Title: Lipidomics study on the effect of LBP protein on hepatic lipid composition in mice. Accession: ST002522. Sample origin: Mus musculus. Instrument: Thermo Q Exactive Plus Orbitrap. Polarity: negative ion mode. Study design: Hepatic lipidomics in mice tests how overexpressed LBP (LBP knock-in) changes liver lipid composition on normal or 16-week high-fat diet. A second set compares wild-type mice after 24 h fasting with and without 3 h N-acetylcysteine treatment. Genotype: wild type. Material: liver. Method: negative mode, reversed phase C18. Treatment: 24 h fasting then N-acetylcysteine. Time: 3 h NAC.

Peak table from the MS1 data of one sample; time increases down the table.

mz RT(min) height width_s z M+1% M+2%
1369.9165 14.93 8.4e4 13 1 85 38
1417.9161 14.95 1.5e5 9 1 85 -
1493.9464 14.98 2.7e5 7 1 86 -
299.9189 14.98 1.8e5 41 1 9 -
1443.9318 15.00 9.4e5 7 1 92 -
1395.9337 15.00 9.0e5 11 1 82 36
1511.9193 15.00 2.1e5 6 1 90 46
710.4716 15.00 1.7e5 13 2 99 -
1580.9072 15.00 7.5e4 6 - - -
735.4793 15.00 6.8e4 7 2 67 -
233.9297 15.00 6.3e4 10 - - -
355.4873 15.02 9.6e4 8 2 40 -
355.7380 15.02 8.1e4 7 - - -
886.5546 15.02 7.1e4 41 1 36 -
710.6668 15.07 2.6e5 6 1 57 -
1547.8901 15.07 9.9e4 20 1 80 -
680.6564 15.09 8.4e5 5 1 53 -
361.9907 15.09 5.2e5 11 2 42 -
362.2416 15.09 4.6e5 11 - - -
1447.7500 15.09 2.6e5 11 1 83 -
1449.1825 15.09 2.3e5 12 - - -
362.2561 15.09 1.8e5 11 - - -
491.3593 15.09 1.0e5 38 1 27 -
1185.8388 15.09 1.0e5 4 2 144 -
1447.6896 15.09 1.0e5 11 2 266 -
1187.3459 15.09 8.3e4 5 - - -
362.7434 15.09 7.6e4 11 - - -
818.7259 15.09 7.0e4 5 - - -
301.2234 15.12 2.3e5 10 - - -
362.0053 15.12 1.8e5 11 2 44 -
1485.9166 15.12 1.0e5 22 1 105 -
1448.2389 15.12 8.6e4 14 2 255 -
824.7353 15.14 3.7e5 5 1 65 -
1211.3489 15.14 1.3e5 5 2 96 -
1160.8326 15.14 7.7e4 11 2 129 -
844.7399 15.18 3.9e5 7 1 66 21
257.9388 15.18 6.5e4 25 - - -
736.4865 15.21 2.1e5 7 2 65 -
784.7036 15.21 7.2e4 6 - - -
1497.9769 15.25 7.6e5 14 1 80 -
1435.9659 15.28 4.2e5 14 1 83 45
1537.9353 15.28 2.1e5 24 1 99 -
1523.9923 15.28 1.1e5 11 1 89 -
1409.9470 15.28 8.1e4 14 1 103 48
1605.9196 15.30 6.2e4 13 1 72 -
1499.9912 15.33 3.6e5 35 - - -
838.7515 15.35 2.2e5 6 1 61 20
1173.8365 15.35 8.9e4 11 2 137 -
1461.9789 15.35 8.3e4 13 1 83 45
1198.8483 15.37 8.0e4 6 2 134 -
1212.3561 15.37 6.4e4 6 - - -
1420.9376 15.40 6.1e4 11 - - -
1397.9488 15.42 5.2e5 13 1 81 36
1500.9981 15.42 2.9e5 23 - - -
724.6829 15.42 1.1e5 5 - - -
694.6725 15.42 7.9e4 5 - - -
1539.9449 15.44 1.1e5 25 1 91 43
1149.3358 15.44 8.0e4 8 2 142 -
1449.7639 15.46 1.3e5 13 1 73 -
301.2180 15.46 8.9e4 10 - - -
362.4944 15.49 2.6e5 11 2 37 -
362.7454 15.49 2.3e5 11 - - -
1450.1930 15.49 1.4e5 13 1 93 -
1161.8369 15.49 1.0e5 8 2 137 -
362.5091 15.49 9.7e4 11 2 42 -
362.7599 15.49 8.5e4 13 - - -
1487.9292 15.49 8.3e4 11 1 61 -
1162.8461 15.51 4.1e5 6 2 93 -
1174.8463 15.51 1.9e5 11 2 140 -
711.4786 15.51 1.4e5 17 2 69 -
1013.8285 15.51 1.4e5 6 1 75 24
737.4946 15.54 4.8e5 11 2 91 -
1186.8452 15.54 1.9e5 7 2 136 -
1187.8536 15.56 7.6e5 7 2 129 -
1480.0083 15.56 1.5e5 14 - - -
847.6837 15.58 8.5e4 6 - - -
1199.8534 15.63 1.9e5 6 2 140 -
1212.8606 15.63 9.3e4 10 2 128 -
820.7410 15.65 3.9e5 6 1 49 -
846.7560 15.68 3.1e5 5 1 67 -
1502.0071 15.68 2.2e5 14 1 68 -
1437.9790 15.68 1.9e5 14 1 102 43
266.1513 15.68 7.1e4 18 - - -
1463.9972 15.70 1.8e5 11 1 90 46
248.9216 15.74 9.2e4 39 - - -
872.7716 15.74 8.1e4 6 1 69 -
1175.8534 15.77 4.4e5 7 2 121 -
1214.3725 15.77 9.3e4 8 2 123 -
232.9309 15.79 5.2e5 43 1 23 -
233.9296 15.79 1.4e5 56 - - -
390.8703 15.81 4.6e5 46 - - -
1189.3637 15.81 3.3e5 10 - - -
229.9369 15.81 2.6e5 47 - - -
1200.8615 15.81 1.6e5 7 2 113 -
1399.9641 15.84 2.2e5 11 1 86 40
899.7141 15.84 1.8e5 5 1 69 -
1103.8514 15.84 7.4e4 5 - - -
925.7318 15.86 1.2e5 7 1 62 -
1504.0238 15.86 1.0e5 18 1 91 35
1150.3425 15.86 6.2e4 10 2 132 -
1163.8531 15.88 2.7e5 7 2 109 -
822.7559 15.88 6.2e4 8 - - -
738.5026 15.91 7.7e5 12 2 77 -
712.4866 15.91 3.2e5 13 2 82 -
751.5099 15.91 9.2e4 11 2 75 -
1179.3740 15.91 7.1e4 7 - - -
848.7713 15.91 6.8e4 6 - - -
362.8753 15.93 4.0e5 47 1 27 7
1189.8683 15.95 4.1e5 8 2 109 -
947.7353 15.95 1.3e5 7 1 79 -
1174.8486 15.95 1.1e5 6 2 190 -
973.7512 15.98 1.0e5 7 1 74 -
221.9024 15.98 9.9e4 36 - - -
1203.8813 15.98 7.6e4 15 - - -
849.6988 16.00 1.9e5 5 1 62 -
1119.9050 16.00 8.9e4 8 1 80 32
216.0061 16.00 6.6e4 35 - - -
766.5398 16.02 4.0e5 14 1 52 16
762.5081 16.02 2.8e5 64 - - -
790.5398 16.02 2.1e5 10 1 40 20
742.5395 16.02 1.4e5 10 1 52 28
859.6913 16.02 1.4e5 6 1 53 -
764.5225 16.02 1.1e5 17 1 43 -
857.6753 16.02 8.8e4 14 1 68 -
404.9222 16.02 8.0e4 59 - - -
875.7138 16.02 7.4e4 7 1 55 -
831.6601 16.02 6.8e4 7 - - -
1466.0118 16.05 7.2e4 11 1 85 36
208.0646 16.07 3.1e5 40 1 7 -
1469.9470 16.07 1.3e5 10 - - -
391.8709 16.07 1.3e5 63 1 27 -
1427.9953 16.09 7.6e5 12 1 88 41
1401.9798 16.09 4.1e5 11 1 82 34
245.9834 16.09 6.5e4 49 - - -
1204.3857 16.09 6.1e4 8 - - -
1178.3701 16.11 2.7e5 21 2 74 -
848.7717 16.11 1.6e5 6 1 80 -
1165.8685 16.11 1.5e5 18 2 108 -
1191.8818 16.11 1.2e5 10 2 74 -
874.7880 16.11 6.5e4 6 - - -
713.9965 16.16 2.5e5 14 2 58 -
1456.0175 16.16 1.9e5 12 - - -
1079.8502 16.16 7.3e4 6 - - -
952.8349 16.18 1.7e5 5 1 57 -
1482.0316 16.18 6.9e4 11 - - -
713.4947 16.23 3.2e5 14 - - -
727.0033 16.23 2.7e5 14 2 50 -
700.4867 16.23 1.3e5 15 2 94 -
740.0112 16.23 1.1e5 14 2 60 -
899.7351 16.25 2.3e5 6 1 57 63
1151.3497 16.25 7.6e4 11 2 125 -
925.7516 16.28 2.1e5 6 1 62 30
1166.8743 16.28 1.1e5 22 - - -
1002.8511 16.30 2.2e5 4 1 72 23
1121.9217 16.32 2.3e5 7 1 65 27
1095.9060 16.32 2.1e5 9 1 77 30
1177.3641 16.32 9.6e4 16 - - -
949.7506 16.32 9.1e4 7 1 68 -
1069.8903 16.35 1.3e5 6 1 77 29
976.8352 16.35 8.9e4 6 - - -
1403.9951 16.37 3.8e5 14 1 88 40
701.4942 16.37 1.4e5 20 2 96 -
715.0041 16.37 7.2e4 19 - - -
1471.9614 16.37 6.4e4 18 - - -
1430.0090 16.40 2.1e5 16 1 81 35
1190.8739 16.40 7.8e4 11 2 75 -
1167.3781 16.40 7.7e4 28 2 78 -
978.8494 16.42 1.1e5 7 1 77 -
928.8351 16.47 2.9e5 7 1 72 23
802.5610 16.47 2.7e5 17 - - -
826.5611 16.47 2.0e5 17 1 48 -
763.5116 16.47 1.2e5 19 - - -
855.5952 16.47 9.9e4 16 - - -
1456.0237 16.49 1.6e5 14 1 72 35
902.8198 16.49 9.1e4 6 1 46 -
954.8507 16.51 8.3e5 6 1 70 25
405.3010 16.51 2.8e5 14 - - -
990.8508 16.51 2.1e5 4 - - -
1083.9058 16.51 1.8e5 6 1 68 -
248.9607 16.51 1.7e5 14 - - -
1109.9222 16.51 1.4e5 6 1 63 -
316.9477 16.51 9.0e4 13 - - -
361.1634 16.51 7.5e4 17 - - -
901.7512 16.58 2.1e5 6 - - -
927.7674 16.58 1.5e5 7 1 72 24
830.5924 16.63 2.8e5 16 1 47 23
854.5923 16.63 2.5e5 64 - - -
804.5754 16.63 2.0e5 65 1 44 -
742.5398 16.63 1.5e5 16 1 51 -
878.5922 16.63 8.5e4 57 - - -
768.5486 16.63 6.8e4 43 - - -
778.5612 16.63 6.5e4 14 - - -
1123.9370 16.66 4.1e5 6 1 65 28
1097.9217 16.68 3.2e5 6 1 70 30
1004.8666 16.68 3.1e5 6 1 76 -
916.8355 16.68 7.9e4 7 1 78 -
942.8505 16.73 2.5e5 7 1 65 -
956.8663 16.77 8.1e5 6 1 68 -
1478.0078 16.77 6.9e4 58 - - -
904.8348 16.80 3.4e5 4 - - -
1473.9774 16.80 6.2e4 16 - - -
1111.9375 16.82 2.0e5 6 1 67 27
929.7826 16.90 9.7e4 6 1 49 -
257.0514 16.90 9.6e4 71 - - -
254.1244 16.90 7.9e4 64 - - -
344.1352 16.90 6.2e4 50 - - -
299.0987 16.92 1.8e5 73 - - -
377.2728 16.92 1.6e5 64 1 27 -
242.1760 16.92 1.6e5 86 1 14 -
387.1145 16.92 1.2e5 72 1 16 -
242.9433 16.92 8.6e4 34 - - -
341.1089 16.92 8.4e4 13 - - -
243.1599 16.92 7.6e4 429 - - -
230.0490 16.92 6.6e4 45 - - -
338.1972 16.92 6.5e4 64 - - -
345.1042 16.92 6.3e4 64 - - -
405.3010 16.94 4.7e5 28 1 27 5
1125.9534 16.94 3.0e5 6 1 68 23
1324.1558 16.94 8.4e4 6 1 104 -
918.8507 16.97 5.6e5 6 1 65 -
944.8660 16.97 3.5e5 6 1 62 -
361.1633 16.97 2.1e5 25 1 19 -
692.6203 16.97 9.3e4 138 - - -
222.8777 16.97 8.1e4 78 - - -
1474.9822 16.97 6.3e4 56 - - -
810.5295 17.04 8.0e4 61 - - -
1470.9513 17.04 7.1e4 11 - - -
1447.9653 17.06 3.9e5 78 - - -
790.5399 17.06 2.0e5 81 - - -
855.5956 17.06 1.2e5 78 - - -
763.5117 17.06 1.2e5 210 - - -
803.5645 17.06 1.2e5 210 - - -
827.5645 17.06 9.1e4 230 - - -
948.8519 17.06 8.7e4 8 1 87 -
1472.9656 17.06 7.2e4 13 1 107 -
1476.9989 17.06 6.5e4 44 - - -
958.8819 17.08 7.2e5 6 1 65 27
316.9477 17.08 2.7e5 35 - - -
922.8371 17.08 1.7e5 4 1 52 -
384.9353 17.08 1.5e5 9 - - -
452.9229 17.08 9.0e4 9 - - -
216.0061 17.08 8.0e4 41 - - -
651.4483 17.08 6.4e4 16 - - -
391.2255 17.08 6.2e4 137 - - -
405.2680 17.11 1.4e5 6 - - -
1486.1646 17.11 8.6e4 9 1 101 44
766.5399 17.20 4.1e5 64 1 45 -
248.9612 17.20 3.5e5 47 - - -
762.5079 17.20 2.7e5 208 - - -
946.8819 17.20 2.4e5 6 1 71 -
850.5610 17.20 2.0e5 79 1 50 -
885.5508 17.20 1.4e5 45 1 47 -
221.1544 17.20 1.1e5 153 - - -
791.5432 17.20 1.1e5 45 - - -
764.5226 17.20 1.0e5 207 - - -
368.9074 17.20 7.6e4 31 - - -
1322.1413 17.20 7.0e4 6 1 123 -
257.9389 17.20 6.1e4 89 - - -
265.1478 17.22 8.1e5 208 - - -
378.1535 17.22 8.5e4 30 1 27 -
1471.9600 17.22 8.1e4 59 - - -
834.5288 17.22 7.8e4 72 - - -
1469.9474 17.22 7.6e4 56 - - -
828.5735 17.22 6.5e4 65 - - -
333.1352 17.27 1.2e5 83 - - -
435.8939 17.27 1.1e5 75 - - -
276.0521 17.27 1.1e5 27 - - -
293.0423 17.27 8.1e4 117 - - -
503.8814 17.27 7.7e4 42 - - -
960.8975 17.32 3.0e5 6 1 60 22
950.8679 17.32 6.7e4 6 - - -
1554.2279 17.37 6.9e4 7 1 120 62
1324.1564 17.41 7.0e4 7 1 70 -
1390.2029 17.41 6.9e4 6 1 110 -
306.9190 17.41 6.4e4 61 - - -
350.1253 17.46 1.0e5 114 - - -
265.0111 17.46 9.0e4 71 - - -
216.0061 17.58 8.1e4 35 - - -
294.9501 17.60 1.2e5 50 - - -
243.9529 17.72 1.7e5 111 - - -
212.9104 17.77 1.5e5 191 - - -
200.8583 17.79 8.9e4 88 - - -
214.7829 17.93 9.4e4 103 - - -
1258.1242 18.07 1.5e5 6 - - -
210.8484 18.07 1.3e5 90 - - -
206.8503 18.07 1.1e5 90 - - -
223.9843 18.10 7.7e4 75 - - -
216.7800 18.12 8.5e4 98 - - -
216.0061 18.22 8.3e4 30 - - -
212.8494 18.35 1.8e5 89 - - -
209.8493 18.35 1.3e5 97 - - -
214.8512 18.35 8.7e4 76 - - -
208.8483 18.35 8.4e4 160 - - -
287.2226 18.35 6.2e4 261 - - -
211.8502 18.42 6.9e4 89 - - -
314.2417 18.42 6.7e4 298 - - -
207.1386 18.50 1.1e5 200 - - -
494.1059 18.52 4.4e5 114 1 26 37
221.8420 18.52 2.5e5 125 - - -
266.1513 18.52 1.1e5 201 - - -
492.1091 18.54 4.5e5 115 - - -
207.8363 18.54 8.8e4 135 - - -
257.1756 18.54 6.9e4 370 - - -
348.8788 18.57 7.5e4 100 - - -
344.8850 18.61 1.9e5 109 - - -
243.7549 18.61 1.1e5 70 - - -
457.3171 18.64 6.1e4 163 - - -
345.9087 18.66 6.9e4 128 - - -
261.8127 18.66 6.9e4 112 - - -
429.2859 18.66 6.0e4 190 - - -
261.7750 18.68 9.1e4 71 - - -
493.1116 18.71 1.2e5 105 - - -
239.7601 18.71 9.1e4 44 - - -
248.9217 18.71 6.9e4 139 - - -
214.9997 18.71 6.6e4 158 - - -
341.2696 18.80 9.2e4 255 - - -
214.9972 18.80 8.2e4 333 - - -
443.3015 18.80 8.1e4 177 1 33 -
319.8169 18.82 1.7e5 89 1 16 93
241.7576 18.85 1.6e5 70 - - -
263.7721 18.85 7.8e4 88 - - -
256.8217 18.85 7.6e4 122 - - -
201.8016 18.87 5.1e5 71 - - -
346.8819 18.90 2.2e5 108 - - -
311.2016 18.92 1.5e5 215 - - -
315.2539 18.92 6.3e4 316 - - -
205.8392 18.94 8.3e4 142 - - -
207.0658 18.97 8.1e4 376 - - -
291.0411 18.97 7.8e4 338 - - -
261.1342 18.99 9.0e4 403 - - -
216.0061 18.99 8.2e4 15 - - -
215.0189 18.99 7.2e4 161 - - -
325.2172 19.06 9.1e4 201 1 29 54
219.8450 19.08 3.8e5 125 - - -
553.8393 19.08 1.2e5 157 - - -
263.8893 19.08 8.1e4 109 - - -
307.0359 19.08 6.7e4 287 - - -
257.8189 19.10 1.1e6 125 - - -
297.8690 19.10 7.6e5 97 - - -
259.8158 19.10 4.1e5 122 - - -
301.8629 19.10 2.5e5 93 - - -
221.9023 19.24 6.6e4 149 - - -
298.8686 19.24 6.3e4 77 - - -
255.8220 19.27 1.0e6 125 - - -
299.8659 19.27 7.0e5 93 - - -
258.8187 19.27 8.0e4 119 - - -
299.9189 19.34 3.9e5 231 - - -
539.7870 19.36 6.9e4 128 - - -
253.8265 19.41 7.0e4 116 - - -
379.2684 19.45 6.9e4 238 - - -
399.9272 19.52 8.6e4 69 - - -
307.8978 19.54 6.8e4 97 - - -
401.9242 19.80 6.2e4 94 - - -
261.8923 19.83 1.3e5 112 - - -
359.8761 19.85 8.6e4 104 - - -
216.0061 19.85 7.0e4 49 - - -
216.0061 20.08 7.3e4 15 - - -
316.9091 20.25 7.7e4 137 - - -
357.8785 20.27 1.8e5 123 1 17 -
208.0645 20.32 5.1e5 215 - - -
554.8405 20.34 7.4e4 60 1 39 -
425.8653 20.37 8.0e4 32 - - -
282.9176 20.37 7.0e4 31 - - -
294.9501 20.39 1.6e5 11 - - -
222.8777 20.39 7.0e4 94 - - -
493.8526 20.39 6.8e4 15 - - -
367.9064 20.41 5.3e5 31 1 15 4
204.9399 20.43 2.2e5 24 - - -
200.9397 20.43 6.6e4 25 - - -
236.9300 20.43 6.0e4 20 - - -
202.9392 20.46 1.3e5 24 - - -
203.9404 20.46 8.7e4 35 - - -
206.9420 20.46 8.1e4 70 - - -
306.9190 20.46 7.1e4 25 - - -
503.8814 20.48 1.9e5 25 1 22 -
238.9316 20.48 6.5e4 28 - - -
435.8939 20.51 2.2e5 30 1 19 -
387.1144 20.51 1.4e5 13 1 15 -
201.9403 20.51 1.3e5 27 - - -
1124.3769 20.51 1.0e5 16 1 35 75
442.8939 20.51 7.5e4 24 - - -
1122.3787 20.51 7.3e4 20 1 33 -
510.8813 20.53 8.8e4 22 - - -
334.9724 20.53 6.5e4 10 - - -
374.9064 20.53 6.2e4 25 - - -
571.8693 20.55 1.0e5 25 1 21 -
639.8569 20.55 9.6e4 22 1 19 -
707.8443 20.55 8.1e4 23 1 25 -
578.8697 20.58 9.4e4 25 - - -
646.8569 20.60 7.3e4 24 - - -
714.8440 20.60 6.2e4 18 - - -
412.8521 20.65 1.0e5 23 1 30 -
394.8906 20.67 2.9e5 6 - - -
326.9031 20.67 1.2e5 6 - - -
810.5297 20.67 1.0e5 31 - - -
462.8784 20.67 8.9e4 6 - - -
834.5287 20.67 7.4e4 42 1 45 22
258.9157 20.67 7.4e4 6 - - -
530.8659 20.67 7.0e4 6 - - -
666.8416 20.67 6.8e4 6 - - -
